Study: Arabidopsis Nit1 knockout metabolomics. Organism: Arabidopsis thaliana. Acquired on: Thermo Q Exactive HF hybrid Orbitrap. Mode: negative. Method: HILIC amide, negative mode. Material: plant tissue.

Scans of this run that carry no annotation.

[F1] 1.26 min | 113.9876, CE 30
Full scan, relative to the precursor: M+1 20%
68.9944	100.0;
69.9978	90.6;
113.9879	7.7

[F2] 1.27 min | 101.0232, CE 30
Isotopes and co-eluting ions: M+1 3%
57.0333	40.8;
73.0281	33.3;
80.8729	7.1;
101.0233	100.0

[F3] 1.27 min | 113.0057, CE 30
68.9944	100.0

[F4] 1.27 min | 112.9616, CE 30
68.9944	100.0

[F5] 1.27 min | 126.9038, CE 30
126.8755	1.0;
126.9039	100.0;
126.9262	1.3;
127.0390	0.9

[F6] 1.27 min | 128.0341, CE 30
53.6636	1.9;
96.9895	2.0;
128.0342	100.0

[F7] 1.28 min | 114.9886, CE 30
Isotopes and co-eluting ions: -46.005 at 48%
68.9944	100.0;
69.9978	3.8;
71.0490	5.9;
114.9886	5.1

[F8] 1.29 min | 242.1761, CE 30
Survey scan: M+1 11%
80.9640	2.9;
112.9361	4.6;
181.1591	17.1;
198.1854	1.5;
224.1653	4.1;
225.1493	32.8;
242.1760	100.0

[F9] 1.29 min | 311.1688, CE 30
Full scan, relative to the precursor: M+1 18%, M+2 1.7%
77.7901	1.3;
183.0124	1.5;
184.0193	1.6;
311.1689	100.0

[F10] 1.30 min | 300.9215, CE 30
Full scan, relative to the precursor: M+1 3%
112.9841	3.8;
126.9039	100.0

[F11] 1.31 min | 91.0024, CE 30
60.1857	88.6;
61.2582	97.5;
72.5297	100.0

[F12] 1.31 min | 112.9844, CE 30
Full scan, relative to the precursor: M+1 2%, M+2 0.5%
68.9944	100.0;
112.9845	4.8
